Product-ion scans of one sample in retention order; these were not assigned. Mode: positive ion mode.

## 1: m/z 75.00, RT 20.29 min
m/z | 53.0001 | 53.0370 | 58.0228 | 58.0672 | 58.8701 | 59.0481 | 60.0475 | 60.0812 | 61.0254 | 61.0378 | 69.0428 | 70.0631 | 72.0788
rel. int. | 13 | 6 | 5 | 5 | 5 | 100 | 9 | 5 | 5 | 5 | 15 | 12 | 5

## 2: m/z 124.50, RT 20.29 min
m/z | 58.0643 | 59.0474 | 59.0712 | 65.0374 | 72.0806 | 73.0636 | 77.0369 | 79.0542 | 91.0523 | 93.0553 | 103.0522 | 107.0696 | 108.0789 | 109.0058 | 114.0889 | 115.0492 | 118.0844 | 119.0862 | 120.0794 | 121.0275 | 121.0883 | 122.0950
rel. int. | 44 | 61 | 20 | 36 | 15 | 40 | 17 | 11 | 22 | 12 | 13 | 16 | 13 | 11 | 20 | 12 | 100 | 11 | 14 | 36 | 12 | 28

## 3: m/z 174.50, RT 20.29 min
m/z | 57.0681 | 59.0498 | 73.0633 | 93.0662 | 102.0897 | 105.0671 | 107.0818 | 132.0805 | 133.0985 | 135.0449 | 135.1009 | 149.0247 | 152.1451 | 157.0882 | 158.0965 | 158.1540 | 159.1593 | 162.1208 | 163.0379 | 163.1270 | 170.0989 | 171.0953
rel. int. | 12 | 14 | 23 | 12 | 14 | 15 | 15 | 12 | 14 | 23 | 32 | 55 | 12 | 20 | 15 | 100 | 18 | 20 | 17 | 19 | 16 | 14

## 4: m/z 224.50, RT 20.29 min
m/z | 57.0714 | 69.0700 | 91.0537 | 95.0835 | 117.0695 | 119.0874 | 129.0723 | 131.0873 | 133.0986 | 141.0021 | 145.1007 | 149.0240 | 158.0255 | 159.0678 | 165.0709 | 177.0538 | 205.1604 | 206.1636 | 207.1717 | 217.1085 | 219.1720 | 220.1824
rel. int. | 14 | 14 | 15 | 11 | 11 | 14 | 15 | 12 | 13 | 13 | 17 | 100 | 12 | 25 | 12 | 16 | 79 | 18 | 11 | 20 | 15 | 35

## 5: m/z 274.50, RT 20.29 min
m/z | 149.0236 | 150.0265 | 205.0866 | 256.3003 | 270.2801
rel. int. | 100 | 14 | 7 | 5 | 12

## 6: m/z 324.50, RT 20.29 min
m/z | 95.0838 | 106.0844 | 112.8933 | 133.0934 | 147.0791 | 245.2277 | 263.2353 | 269.2437 | 279.2308 | 281.2440 | 282.2497 | 283.2636 | 293.2467 | 299.2580 | 301.1386 | 304.2990 | 305.2447 | 309.2440 | 314.3376 | 317.1145 | 321.2379 | 322.2420
rel. int. | 20 | 30 | 17 | 17 | 33 | 18 | 39 | 31 | 17 | 100 | 31 | 26 | 19 | 30 | 38 | 45 | 17 | 21 | 17 | 34 | 52 | 26

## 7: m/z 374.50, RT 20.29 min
m/z | 129.0542 | 133.0897 | 149.0222 | 167.0359 | 195.1215 | 241.1781 | 331.2657 | 333.2800 | 341.0934 | 343.2659 | 345.2821 | 347.2938 | 351.2728 | 355.0814 | 357.2790 | 358.2860 | 360.3547 | 363.3003 | 365.1557 | 366.3020 | 368.3172 | 371.1177
rel. int. | 24 | 19 | 100 | 16 | 23 | 23 | 28 | 42 | 17 | 16 | 18 | 23 | 22 | 24 | 50 | 19 | 17 | 24 | 18 | 33 | 21 | 18

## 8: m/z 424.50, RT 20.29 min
m/z | 133.0922 | 239.1477 | 279.2263 | 331.2581 | 347.2943 | 355.2646 | 357.2755 | 375.2909 | 385.3052 | 387.3225 | 389.3434 | 401.2686 | 402.3358 | 403.3257 | 407.3341 | 408.3218 | 409.3124 | 411.3244 | 413.3380 | 415.2770 | 419.3121 | 421.3315
rel. int. | 47 | 93 | 39 | 32 | 32 | 37 | 70 | 65 | 59 | 47 | 41 | 43 | 31 | 100 | 42 | 32 | 33 | 41 | 92 | 82 | 43 | 77

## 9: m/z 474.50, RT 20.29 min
m/z | 283.1774 | 389.3430 | 403.3372 | 405.3365 | 411.3294 | 413.3420 | 415.3367 | 429.3381 | 430.3388 | 431.3524 | 432.3553 | 445.1205 | 445.3344 | 447.3481 | 448.3531 | 449.3591 | 461.3231 | 463.3446 | 465.3580 | 466.3584 | 467.3755 | 468.3898
rel. int. | 40 | 36 | 36 | 24 | 38 | 34 | 22 | 81 | 26 | 61 | 30 | 31 | 24 | 100 | 42 | 50 | 29 | 48 | 84 | 43 | 30 | 47

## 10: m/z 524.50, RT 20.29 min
m/z | 184.0746 | 281.0532 | 327.2057 | 473.3652 | 491.3687 | 501.3016 | 502.3051 | 503.3170 | 504.3206 | 505.3297 | 506.3412 | 507.3656 | 508.3787 | 509.3848 | 510.3947 | 511.3892 | 512.4144 | 513.3587 | 515.3712 | 519.3182 | 521.3254 | 521.4199
rel. int. | 20 | 31 | 20 | 22 | 16 | 30 | 16 | 100 | 41 | 60 | 29 | 47 | 46 | 24 | 82 | 43 | 46 | 22 | 20 | 19 | 33 | 23

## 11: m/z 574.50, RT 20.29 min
m/z | 371.2291 | 403.1447 | 517.3907 | 521.4202 | 550.6270 | 551.3845 | 551.6286 | 553.4054 | 555.3580 | 556.4415 | 557.3754 | 557.4429 | 559.4666 | 560.3648 | 560.4764 | 561.4065 | 562.3194 | 563.3286 | 565.3271 | 567.3027 | 569.4275 | 571.3356
rel. int. | 34 | 54 | 34 | 32 | 98 | 53 | 49 | 39 | 49 | 84 | 64 | 50 | 72 | 34 | 32 | 54 | 36 | 57 | 47 | 57 | 40 | 100

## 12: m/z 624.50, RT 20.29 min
m/z | 355.0706 | 356.0759 | 589.4415 | 600.4706 | 601.4592 | 603.4096 | 605.4229 | 607.4571 | 609.4622 | 610.1843 | 611.1872 | 612.1814 | 613.2004 | 614.1906 | 615.4401 | 616.1805 | 616.4437 | 617.3804 | 617.4509 | 619.3990 | 619.4756 | 621.3889
rel. int. | 61 | 25 | 22 | 27 | 31 | 27 | 29 | 21 | 35 | 100 | 63 | 47 | 37 | 21 | 51 | 26 | 22 | 24 | 34 | 23 | 21 | 39

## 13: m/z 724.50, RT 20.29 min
m/z | 184.0735 | 628.5117 | 654.4313 | 700.5100 | 701.3990 | 702.5361 | 703.4318 | 705.3292 | 705.4458 | 707.4576 | 708.4633 | 709.4434 | 710.4548 | 711.4368 | 711.4948 | 712.2136 | 712.4896 | 713.4955 | 714.5025 | 715.4986 | 716.5186 | 722.5233
rel. int. | 21 | 17 | 22 | 9 | 11 | 9 | 15 | 9 | 9 | 12 | 10 | 72 | 25 | 12 | 21 | 8 | 13 | 100 | 46 | 24 | 25 | 15

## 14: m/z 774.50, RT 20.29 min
m/z | 184.0720 | 672.5229 | 716.5299 | 750.5392 | 751.4897 | 753.4713 | 754.4745 | 756.5480 | 757.4533 | 758.2092 | 758.5558 | 759.2264 | 759.5396 | 760.2150 | 760.5291 | 761.3802 | 761.5715 | 767.3324 | 767.4807 | 768.3536 | 770.5543 | 772.5581
rel. int. | 50 | 73 | 38 | 29 | 63 | 100 | 41 | 29 | 25 | 64 | 52 | 56 | 82 | 37 | 89 | 25 | 38 | 29 | 79 | 28 | 26 | 31

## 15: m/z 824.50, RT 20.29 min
m/z | 184.0717 | 760.5941 | 800.5822 | 801.4457 | 801.6020 | 802.4333 | 803.5430 | 804.0325 | 804.6111 | 806.5246 | 807.5328 | 809.4670 | 810.5739 | 811.5320 | 812.5307 | 813.5492 | 814.5457 | 815.5148 | 815.6416 | 816.5847 | 818.5520 | 821.5306
rel. int. | 59 | 53 | 66 | 77 | 45 | 44 | 100 | 68 | 63 | 75 | 42 | 65 | 63 | 96 | 97 | 83 | 44 | 45 | 62 | 65 | 62 | 72

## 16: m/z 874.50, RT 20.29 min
m/z | 599.4877 | 623.4945 | 736.3622 | 854.5222 | 855.3907 | 855.5377 | 855.6026 | 856.3956 | 856.5585 | 857.5529 | 858.4548 | 859.5112 | 860.6599 | 861.5286 | 862.5150 | 863.5860 | 867.5464 | 868.4919 | 869.5507 | 870.0686 | 870.6206 | 871.5167
rel. int. | 37 | 52 | 34 | 52 | 61 | 100 | 46 | 39 | 72 | 48 | 37 | 84 | 39 | 41 | 37 | 60 | 82 | 36 | 82 | 52 | 60 | 36

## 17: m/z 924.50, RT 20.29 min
m/z | 690.4106 | 768.2802 | 901.4957 | 903.6201 | 906.2593 | 906.5236 | 906.6660 | 907.6481 | 907.6871 | 908.6664 | 910.5930 | 911.5773 | 912.5859 | 914.0208 | 916.5213 | 918.5287 | 920.5283 | 920.6427 | 920.8833 | 921.5131 | 922.0087 | 922.6350
rel. int. | 35 | 34 | 37 | 47 | 100 | 34 | 54 | 60 | 42 | 66 | 35 | 58 | 46 | 41 | 59 | 37 | 65 | 41 | 37 | 36 | 36 | 65

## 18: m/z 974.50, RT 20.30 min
m/z | 298.3523 | 503.3114 | 507.3420 | 525.2998 | 713.5266 | 951.4271 | 955.6548 | 956.6204 | 956.9951 | 957.5936 | 958.5726 | 959.4678 | 962.6160 | 963.6143 | 964.1366 | 965.4767 | 966.7218 | 967.5679 | 967.6902 | 968.8695 | 969.6902 | 971.6745
rel. int. | 41 | 40 | 54 | 56 | 48 | 92 | 44 | 41 | 53 | 95 | 65 | 55 | 37 | 39 | 41 | 42 | 51 | 40 | 100 | 42 | 70 | 39

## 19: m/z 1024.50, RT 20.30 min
m/z | 545.3223 | 546.3317 | 548.3329 | 561.2863 | 562.3422 | 1000.6161 | 1002.1005 | 1002.6425 | 1003.4380 | 1003.6012 | 1004.4495 | 1006.4884 | 1007.6965 | 1008.6499 | 1009.5458 | 1011.5317 | 1012.7187 | 1014.6489 | 1015.5911 | 1017.5175 | 1019.6115 | 1022.6667
rel. int. | 45 | 52 | 45 | 51 | 51 | 84 | 57 | 94 | 55 | 50 | 58 | 45 | 57 | 92 | 52 | 45 | 45 | 74 | 68 | 66 | 58 | 100

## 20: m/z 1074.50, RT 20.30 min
m/z | 520.3374 | 562.3125 | 616.4852 | 939.2346 | 1051.6045 | 1052.7686 | 1053.6027 | 1054.0669 | 1054.6176 | 1055.6644 | 1058.6296 | 1059.0831 | 1059.6898 | 1062.5651 | 1063.5536 | 1064.6682 | 1065.5557 | 1067.7805 | 1069.6140 | 1070.6201 | 1071.5699 | 1072.7313
rel. int. | 37 | 41 | 40 | 50 | 68 | 44 | 58 | 100 | 76 | 36 | 44 | 44 | 77 | 47 | 62 | 88 | 41 | 53 | 65 | 89 | 41 | 83

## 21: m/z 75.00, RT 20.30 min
m/z | 53.0011 | 58.0282 | 58.8661 | 59.0481 | 60.0475 | 60.0775 | 61.0286 | 69.0427 | 70.0618 | 72.0784 | 73.0591
rel. int. | 17 | 5 | 5 | 100 | 10 | 6 | 13 | 24 | 7 | 4 | 4

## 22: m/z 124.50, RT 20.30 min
m/z | 57.0673 | 58.0641 | 59.0480 | 59.0707 | 65.0376 | 72.0794 | 73.0637 | 77.0364 | 79.0529 | 80.0488 | 81.0671 | 91.0530 | 92.0469 | 93.0555 | 107.0591 | 108.0784 | 109.0098 | 109.0719 | 114.0885 | 118.0847 | 121.0268 | 122.0965
rel. int. | 12 | 67 | 78 | 20 | 24 | 19 | 49 | 19 | 15 | 12 | 10 | 16 | 11 | 20 | 26 | 22 | 10 | 12 | 27 | 100 | 25 | 36

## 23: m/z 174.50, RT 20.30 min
m/z | 57.0699 | 65.0371 | 73.0643 | 91.0530 | 102.0933 | 105.0679 | 117.0613 | 121.0266 | 123.0766 | 132.0840 | 135.0438 | 135.1044 | 149.0237 | 149.1145 | 152.1442 | 156.0818 | 158.0982 | 158.1547 | 159.1593 | 162.1184 | 163.0392 | 170.0939
rel. int. | 10 | 11 | 20 | 12 | 13 | 17 | 13 | 12 | 11 | 10 | 19 | 26 | 59 | 15 | 13 | 11 | 14 | 100 | 11 | 10 | 17 | 18

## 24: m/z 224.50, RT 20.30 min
m/z | 69.0689 | 93.0688 | 95.0830 | 119.0859 | 121.0293 | 130.0738 | 133.1038 | 145.1011 | 149.0233 | 149.0977 | 155.0715 | 159.0663 | 161.0952 | 163.1480 | 173.0817 | 177.0538 | 177.1273 | 205.1590 | 211.1681 | 217.1056 | 219.1733 | 220.1786
rel. int. | 12 | 14 | 16 | 15 | 14 | 12 | 14 | 17 | 100 | 14 | 12 | 24 | 13 | 14 | 14 | 20 | 19 | 80 | 13 | 21 | 14 | 35

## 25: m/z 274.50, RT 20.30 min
m/z | 149.0243 | 150.0275 | 205.0885 | 256.3013 | 270.2809
rel. int. | 100 | 11 | 7 | 6 | 11

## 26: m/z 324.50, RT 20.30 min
m/z | 81.0704 | 106.0867 | 112.8958 | 147.0818 | 149.1305 | 197.9306 | 245.2232 | 263.2378 | 269.2492 | 281.2464 | 283.2632 | 293.2141 | 299.2541 | 300.3496 | 301.1394 | 303.2316 | 304.2998 | 305.2989 | 309.2388 | 317.1170 | 321.2407 | 322.2452
rel. int. | 18 | 30 | 20 | 25 | 21 | 18 | 38 | 41 | 20 | 100 | 24 | 19 | 28 | 18 | 28 | 28 | 39 | 18 | 22 | 25 | 93 | 27

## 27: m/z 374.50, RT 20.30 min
m/z | 129.0561 | 133.0856 | 149.0246 | 163.0789 | 167.0352 | 195.1248 | 321.2826 | 331.2648 | 333.2782 | 345.2758 | 347.2806 | 349.2878 | 355.0740 | 357.2773 | 358.2870 | 359.2147 | 360.3657 | 363.2972 | 366.2975 | 367.3043 | 368.3222 | 371.3178
rel. int. | 19 | 16 | 100 | 25 | 15 | 28 | 16 | 28 | 44 | 18 | 16 | 14 | 27 | 58 | 20 | 20 | 23 | 25 | 29 | 22 | 14 | 19

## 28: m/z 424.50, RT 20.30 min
m/z | 133.0861 | 185.1188 | 239.1479 | 279.2283 | 331.2635 | 333.2769 | 355.2645 | 357.2794 | 373.2755 | 375.2886 | 389.3295 | 391.3343 | 393.3081 | 401.3258 | 403.3327 | 407.3393 | 409.3098 | 411.3247 | 413.3326 | 415.2865 | 419.3099 | 421.3273
rel. int. | 58 | 31 | 100 | 34 | 33 | 27 | 29 | 73 | 37 | 39 | 44 | 35 | 30 | 41 | 70 | 56 | 29 | 45 | 89 | 71 | 31 | 54

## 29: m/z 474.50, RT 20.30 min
m/z | 283.1785 | 341.0199 | 389.3420 | 403.3487 | 405.3355 | 411.3260 | 413.3395 | 429.0920 | 429.3385 | 430.3430 | 431.3549 | 445.1182 | 447.3483 | 448.3491 | 449.3636 | 451.3593 | 461.3264 | 463.3409 | 465.3600 | 466.3559 | 467.3707 | 468.3896
rel. int. | 46 | 28 | 40 | 28 | 33 | 36 | 30 | 29 | 83 | 28 | 52 | 32 | 100 | 35 | 49 | 32 | 32 | 49 | 91 | 43 | 39 | 49

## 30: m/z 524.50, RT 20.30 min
m/z | 184.0731 | 281.0531 | 327.2009 | 473.3634 | 475.3893 | 491.3773 | 501.2989 | 502.3032 | 503.3148 | 504.3203 | 505.3301 | 506.3380 | 507.3668 | 508.3760 | 509.3771 | 510.3929 | 511.3905 | 512.4142 | 513.3578 | 519.3069 | 521.3232 | 521.4236
rel. int. | 20 | 33 | 20 | 27 | 17 | 14 | 30 | 16 | 100 | 38 | 66 | 32 | 47 | 41 | 29 | 63 | 40 | 28 | 25 | 21 | 37 | 22

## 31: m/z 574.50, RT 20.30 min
m/z | 147.0805 | 279.2346 | 403.1501 | 517.3871 | 521.4213 | 535.3953 | 550.6288 | 551.3770 | 551.6301 | 553.4147 | 555.3540 | 556.4404 | 557.3751 | 557.4529 | 559.4733 | 560.3833 | 561.3076 | 561.4026 | 561.4791 | 563.3388 | 567.3157 | 571.3400
rel. int. | 37 | 32 | 67 | 70 | 62 | 43 | 86 | 73 | 48 | 44 | 67 | 63 | 44 | 48 | 100 | 33 | 38 | 64 | 42 | 65 | 48 | 97

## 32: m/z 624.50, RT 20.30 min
m/z | 184.0731 | 281.0515 | 355.0707 | 356.0692 | 600.4601 | 601.4290 | 603.4196 | 605.3760 | 607.3831 | 609.4581 | 610.1873 | 610.4774 | 611.1851 | 612.1836 | 613.2001 | 615.4379 | 616.1774 | 616.4345 | 617.4468 | 619.4059 | 621.4026 | 622.4091
rel. int. | 27 | 21 | 71 | 26 | 22 | 22 | 26 | 31 | 29 | 53 | 100 | 23 | 65 | 58 | 41 | 65 | 28 | 23 | 56 | 28 | 48 | 25

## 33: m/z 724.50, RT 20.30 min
m/z | 184.0745 | 628.4958 | 654.4329 | 701.3949 | 702.3903 | 702.5286 | 703.3993 | 704.5139 | 707.4368 | 707.5198 | 709.4444 | 710.4466 | 711.4870 | 712.4849 | 713.4197 | 713.5014 | 714.4998 | 715.5025 | 716.5103 | 717.3762 | 717.5186 | 719.5439
rel. int. | 22 | 14 | 32 | 12 | 11 | 18 | 15 | 14 | 11 | 9 | 64 | 20 | 25 | 11 | 15 | 100 | 50 | 26 | 15 | 11 | 14 | 10

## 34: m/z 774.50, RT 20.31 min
m/z | 184.0727 | 672.5153 | 673.5355 | 753.4715 | 754.4711 | 755.4714 | 758.2178 | 759.2180 | 759.3069 | 759.4879 | 759.5624 | 759.9827 | 760.2175 | 760.5598 | 761.4055 | 761.5778 | 766.5288 | 767.3413 | 767.4976 | 770.5390 | 771.4981 | 772.5021
rel. int. | 54 | 37 | 26 | 100 | 59 | 47 | 59 | 52 | 32 | 33 | 32 | 45 | 53 | 74 | 35 | 72 | 29 | 36 | 55 | 27 | 39 | 39

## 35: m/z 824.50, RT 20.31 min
m/z | 184.0736 | 552.5381 | 568.5407 | 760.5956 | 800.5865 | 801.4712 | 802.9479 | 803.5240 | 804.0331 | 804.5620 | 805.5684 | 807.5444 | 809.4833 | 810.5391 | 811.5233 | 814.6142 | 815.0798 | 815.7213 | 816.4178 | 816.6248 | 820.6011 | 822.5419
rel. int. | 84 | 59 | 54 | 52 | 52 | 69 | 56 | 74 | 62 | 70 | 62 | 60 | 58 | 60 | 90 | 64 | 52 | 64 | 52 | 84 | 100 | 60

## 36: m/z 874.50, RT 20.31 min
m/z | 599.5002 | 600.4968 | 624.5219 | 628.5297 | 663.2138 | 713.4767 | 851.4969 | 853.5759 | 854.5917 | 855.4395 | 855.5460 | 860.5167 | 860.8533 | 864.5984 | 865.5300 | 866.8160 | 867.5370 | 868.5231 | 869.5380 | 870.5375 | 870.5925 | 871.5004
rel. int. | 63 | 45 | 33 | 34 | 42 | 32 | 45 | 56 | 42 | 38 | 100 | 38 | 49 | 52 | 51 | 49 | 40 | 44 | 72 | 32 | 42 | 74

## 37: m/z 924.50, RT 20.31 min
m/z | 527.2443 | 901.5688 | 902.5299 | 903.0077 | 903.4677 | 903.6364 | 905.6534 | 906.6779 | 907.2805 | 907.6741 | 908.2534 | 908.5184 | 909.6808 | 911.4500 | 911.5206 | 916.5129 | 916.5829 | 920.5306 | 921.4808 | 921.9929 | 922.0470 | 922.6658
rel. int. | 50 | 79 | 58 | 56 | 94 | 66 | 61 | 63 | 59 | 64 | 56 | 51 | 51 | 48 | 49 | 51 | 79 | 54 | 67 | 51 | 54 | 100

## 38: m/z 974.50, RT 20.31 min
m/z | 503.3061 | 950.6002 | 950.9171 | 951.5781 | 951.6652 | 952.5537 | 952.6569 | 953.5269 | 954.6096 | 960.1599 | 960.5787 | 962.9005 | 963.5872 | 964.4364 | 964.5200 | 965.4745 | 966.5988 | 967.6781 | 968.6177 | 971.5264 | 971.6387 | 972.4642
rel. int. | 62 | 96 | 70 | 70 | 66 | 86 | 80 | 86 | 66 | 100 | 67 | 66 | 93 | 66 | 73 | 63 | 73 | 73 | 63 | 97 | 73 | 86

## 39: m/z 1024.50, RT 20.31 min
m/z | 541.2681 | 551.3030 | 1000.6079 | 1001.5958 | 1003.5673 | 1004.6618 | 1005.0712 | 1005.6468 | 1006.6856 | 1007.5161 | 1008.5928 | 1009.6006 | 1010.6865 | 1013.6570 | 1015.7296 | 1016.6115 | 1017.5934 | 1018.8901 | 1020.3557 | 1020.6306 | 1021.4914 | 1024.5146
rel. int. | 54 | 44 | 54 | 43 | 75 | 43 | 48 | 76 | 43 | 43 | 100 | 65 | 76 | 62 | 49 | 68 | 52 | 54 | 43 | 76 | 66 | 54

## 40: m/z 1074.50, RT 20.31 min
m/z | 713.5112 | 1050.6411 | 1051.6509 | 1052.4430 | 1052.5282 | 1052.7219 | 1053.5925 | 1055.4922 | 1055.5931 | 1055.6665 | 1057.3000 | 1058.5940 | 1060.6519 | 1061.4742 | 1062.5950 | 1063.5898 | 1064.6238 | 1066.6984 | 1069.6195 | 1070.6013 | 1071.5560 | 1072.6698
rel. int. | 56 | 38 | 34 | 27 | 42 | 80 | 44 | 29 | 42 | 29 | 50 | 29 | 53 | 32 | 46 | 63 | 34 | 38 | 100 | 34 | 30 | 40

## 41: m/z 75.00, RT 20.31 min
m/z | 53.0011 | 53.0372 | 58.0627 | 59.0487 | 60.0485 | 61.0261 | 69.0432 | 70.0648
rel. int. | 13 | 6 | 4 | 100 | 9 | 6 | 10 | 6

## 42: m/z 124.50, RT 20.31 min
m/z | 58.0658 | 59.0499 | 59.0730 | 60.0505 | 65.0391 | 69.0702 | 72.0815 | 73.0655 | 77.0390 | 79.0549 | 81.0722 | 91.0546 | 93.0559 | 107.0772 | 108.0828 | 114.0929 | 118.0877 | 119.0866 | 120.0795 | 121.0300 | 121.0840 | 122.0979
rel. int. | 62 | 68 | 19 | 12 | 46 | 12 | 25 | 41 | 18 | 22 | 12 | 26 | 12 | 18 | 17 | 16 | 100 | 23 | 13 | 27 | 17 | 24

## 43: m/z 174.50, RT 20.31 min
m/z | 65.0392 | 73.0648 | 91.0547 | 93.0643 | 102.0911 | 105.0706 | 130.0643 | 133.0641 | 135.0434 | 135.1035 | 149.0247 | 149.1168 | 150.0276 | 157.0878 | 158.0941 | 158.1558 | 159.0795 | 159.1566 | 162.1132 | 163.0396 | 163.1224 | 170.0933
rel. int. | 11 | 14 | 10 | 10 | 15 | 10 | 12 | 11 | 13 | 17 | 45 | 10 | 10 | 11 | 10 | 100 | 10 | 12 | 13 | 17 | 9 | 13

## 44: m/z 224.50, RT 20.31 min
m/z | 93.0682 | 117.0704 | 119.0834 | 121.0260 | 129.0674 | 133.1006 | 145.0992 | 149.0219 | 155.0736 | 159.0633 | 163.1456 | 177.0534 | 177.1289 | 205.1570 | 206.1633 | 207.1620 | 214.0904 | 215.0880 | 217.1043 | 219.1743 | 220.1806 | 222.1059
rel. int. | 13 | 13 | 12 | 17 | 19 | 12 | 19 | 99 | 14 | 29 | 12 | 18 | 21 | 100 | 18 | 25 | 16 | 12 | 26 | 29 | 27 | 15

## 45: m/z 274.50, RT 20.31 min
m/z | 149.0238 | 150.0268 | 205.0854 | 256.2993 | 270.2798
rel. int. | 100 | 12 | 7 | 5 | 10

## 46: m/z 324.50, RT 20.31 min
m/z | 69.0683 | 81.0683 | 95.0833 | 106.0847 | 147.0787 | 151.0973 | 155.1382 | 245.2227 | 263.2346 | 267.2027 | 269.2447 | 281.2480 | 282.2495 | 283.2613 | 285.2232 | 299.2567 | 301.1399 | 304.2982 | 309.2359 | 313.2240 | 317.1152 | 321.2372
rel. int. | 22 | 23 | 24 | 24 | 33 | 28 | 19 | 42 | 39 | 26 | 30 | 98 | 27 | 34 | 20 | 37 | 25 | 63 | 34 | 26 | 43 | 100

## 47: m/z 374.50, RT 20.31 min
m/z | 129.0559 | 133.0915 | 149.0247 | 163.0766 | 195.1247 | 279.2392 | 291.2335 | 315.2717 | 333.2777 | 341.2659 | 343.2675 | 350.2947 | 355.0757 | 357.2816 | 359.2700 | 360.3689 | 361.2843 | 363.3056 | 366.2989 | 368.3834 | 369.3793 | 371.1103
rel. int. | 21 | 22 | 100 | 21 | 39 | 17 | 17 | 27 | 39 | 18 | 24 | 19 | 25 | 57 | 19 | 26 | 25 | 30 | 38 | 18 | 18 | 21

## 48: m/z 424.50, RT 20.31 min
m/z | 133.0902 | 239.1480 | 279.2340 | 291.2338 | 331.2643 | 347.2942 | 355.2636 | 357.2805 | 373.2827 | 375.2894 | 391.3192 | 393.3032 | 399.2832 | 403.3221 | 403.3558 | 407.3383 | 409.3349 | 411.3282 | 413.3327 | 414.3425 | 415.2816 | 421.3345
rel. int. | 52 | 100 | 35 | 34 | 46 | 34 | 35 | 79 | 44 | 80 | 43 | 38 | 35 | 45 | 36 | 62 | 40 | 38 | 89 | 40 | 67 | 47

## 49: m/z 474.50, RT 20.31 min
m/z | 283.1756 | 389.3448 | 401.3421 | 405.3414 | 411.3270 | 413.3398 | 429.3366 | 430.3431 | 431.3529 | 433.3394 | 445.1211 | 445.3363 | 447.3498 | 448.3503 | 449.3619 | 451.3537 | 461.3242 | 463.3410 | 465.3575 | 466.3546 | 467.3726 | 468.3878
rel. int. | 48 | 40 | 30 | 28 | 44 | 33 | 67 | 28 | 57 | 32 | 29 | 27 | 100 | 38 | 45 | 33 | 31 | 48 | 90 | 34 | 40 | 52

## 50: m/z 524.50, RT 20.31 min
m/z | 184.0729 | 281.0539 | 327.2055 | 473.3648 | 501.3004 | 503.3159 | 504.3206 | 505.3327 | 506.3428 | 507.3667 | 508.3761 | 509.3759 | 510.3943 | 511.3961 | 512.4150 | 513.3548 | 514.3627 | 515.3685 | 517.3870 | 519.3099 | 521.3275 | 521.4146
rel. int. | 19 | 32 | 20 | 31 | 35 | 100 | 39 | 66 | 27 | 58 | 43 | 25 | 65 | 20 | 26 | 29 | 15 | 15 | 15 | 17 | 28 | 20

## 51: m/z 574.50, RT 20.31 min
m/z | 147.0807 | 279.2307 | 371.2284 | 403.1436 | 517.3849 | 521.4175 | 550.6244 | 551.3607 | 551.6312 | 553.4062 | 555.3590 | 556.4431 | 557.3780 | 557.4417 | 558.3933 | 559.4688 | 560.4778 | 561.3191 | 561.4855 | 563.3383 | 567.3052 | 571.3394
rel. int. | 44 | 34 | 28 | 64 | 68 | 59 | 100 | 75 | 45 | 36 | 39 | 44 | 36 | 66 | 36 | 75 | 40 | 28 | 39 | 49 | 34 | 79

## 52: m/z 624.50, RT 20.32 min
m/z | 355.0697 | 356.0682 | 600.4659 | 601.4416 | 603.4131 | 605.3863 | 607.3583 | 607.4407 | 609.4612 | 610.1835 | 611.1841 | 612.1790 | 613.1886 | 615.4447 | 616.1771 | 616.4307 | 617.3932 | 618.4628 | 619.4719 | 620.4480 | 621.4025 | 622.3960
rel. int. | 60 | 31 | 35 | 51 | 58 | 76 | 30 | 33 | 57 | 100 | 55 | 61 | 38 | 50 | 39 | 40 | 40 | 42 | 38 | 31 | 65 | 41

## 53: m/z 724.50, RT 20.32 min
m/z | 184.0754 | 628.5009 | 654.4277 | 655.4359 | 701.4484 | 702.5283 | 703.4278 | 707.3360 | 707.4551 | 709.4410 | 710.4532 | 711.4811 | 712.5106 | 713.5027 | 714.4902 | 715.4932 | 716.4772 | 716.5414 | 717.5167 | 719.4995 | 721.4465 | 722.5260
rel. int. | 20 | 7 | 28 | 8 | 11 | 17 | 16 | 11 | 9 | 61 | 26 | 32 | 11 | 100 | 49 | 24 | 12 | 16 | 9 | 8 | 8 | 16

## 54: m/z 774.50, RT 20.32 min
m/z | 184.0702 | 577.4866 | 672.5251 | 716.5566 | 751.4775 | 752.5261 | 753.4738 | 754.4917 | 755.4529 | 758.2221 | 758.4978 | 758.5688 | 759.2180 | 759.5114 | 760.2204 | 760.5728 | 761.5717 | 763.5593 | 766.5299 | 767.5010 | 769.5156 | 771.4062
rel. int. | 37 | 35 | 35 | 29 | 37 | 28 | 100 | 48 | 27 | 40 | 33 | 46 | 39 | 62 | 29 | 44 | 38 | 30 | 37 | 62 | 39 | 37

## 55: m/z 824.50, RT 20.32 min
m/z | 184.0735 | 800.5870 | 801.4135 | 801.5312 | 802.4861 | 802.5608 | 803.5291 | 804.5289 | 804.6022 | 805.5614 | 808.5563 | 809.5584 | 810.5829 | 811.5434 | 812.5537 | 815.6036 | 815.7252 | 816.6323 | 818.5738 | 819.5634 | 820.5380 | 821.4636
rel. int. | 52 | 61 | 39 | 35 | 48 | 47 | 63 | 70 | 45 | 36 | 51 | 40 | 51 | 88 | 100 | 52 | 42 | 37 | 35 | 35 | 60 | 47

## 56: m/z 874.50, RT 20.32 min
m/z | 599.5047 | 606.4651 | 660.4342 | 852.5491 | 853.5655 | 855.4464 | 856.4466 | 856.5919 | 857.5660 | 859.4641 | 859.5453 | 860.5572 | 861.1415 | 862.6011 | 863.6675 | 866.5176 | 867.5190 | 868.4921 | 869.6177 | 870.6107 | 871.5800 | 872.6290
rel. int. | 100 | 31 | 29 | 76 | 45 | 31 | 30 | 36 | 33 | 30 | 35 | 45 | 36 | 56 | 30 | 51 | 43 | 33 | 39 | 40 | 32 | 38

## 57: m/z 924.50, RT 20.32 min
m/z | 525.3101 | 541.2836 | 900.5746 | 901.1441 | 901.5585 | 902.5352 | 903.5173 | 905.5336 | 906.6683 | 907.6705 | 908.2643 | 909.2510 | 910.2421 | 910.4705 | 911.5520 | 914.4319 | 914.6031 | 919.6333 | 921.0422 | 921.5076 | 922.4947 | 922.6781
rel. int. | 33 | 32 | 40 | 35 | 56 | 40 | 46 | 58 | 100 | 38 | 35 | 42 | 33 | 57 | 32 | 62 | 53 | 35 | 35 | 37 | 37 | 60

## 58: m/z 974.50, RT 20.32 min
m/z | 298.3448 | 491.3151 | 503.2041 | 561.2754 | 950.5273 | 951.9977 | 953.5718 | 953.6727 | 956.6443 | 956.9633 | 957.6201 | 958.1418 | 958.5780 | 960.1507 | 961.5751 | 963.5118 | 966.6262 | 966.6857 | 967.7686 | 968.5929 | 971.4962 | 972.6631
rel. int. | 50 | 48 | 42 | 45 | 44 | 44 | 47 | 58 | 94 | 44 | 81 | 58 | 55 | 100 | 72 | 50 | 70 | 42 | 56 | 56 | 45 | 56

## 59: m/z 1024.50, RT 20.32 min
m/z | 546.3332 | 585.2942 | 876.2886 | 1002.6268 | 1003.5883 | 1004.5522 | 1004.6760 | 1005.2148 | 1005.7253 | 1007.5543 | 1008.6729 | 1010.7421 | 1011.5515 | 1011.6932 | 1013.5392 | 1013.7011 | 1014.6248 | 1015.5754 | 1015.6406 | 1017.6647 | 1019.6849 | 1021.6241
rel. int. | 56 | 40 | 40 | 38 | 100 | 43 | 41 | 43 | 57 | 48 | 48 | 79 | 67 | 43 | 38 | 60 | 77 | 39 | 41 | 39 | 44 | 60

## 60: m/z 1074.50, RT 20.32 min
m/z | 585.2971 | 595.3337 | 613.2154 | 697.5313 | 713.5018 | 1051.6193 | 1052.6893 | 1053.6472 | 1055.6111 | 1060.6976 | 1061.6069 | 1062.6097 | 1063.6047 | 1063.6843 | 1064.5668 | 1065.6558 | 1066.5880 | 1068.6183 | 1070.5604 | 1070.6543 | 1071.1783 | 1071.5935
rel. int. | 57 | 60 | 48 | 43 | 71 | 62 | 95 | 62 | 100 | 62 | 68 | 80 | 51 | 45 | 47 | 53 | 53 | 54 | 90 | 48 | 41 | 41

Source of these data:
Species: Homo sapiens
Acquired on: TripleTOF 5600+
Clinical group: NASH with hepatocellular carcinoma
Material: serum
Method: SWATH positive mode
Dataset: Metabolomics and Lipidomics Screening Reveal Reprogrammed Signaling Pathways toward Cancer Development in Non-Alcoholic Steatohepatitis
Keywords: NASH, HCC, Cancer, Metabolomics
Accession: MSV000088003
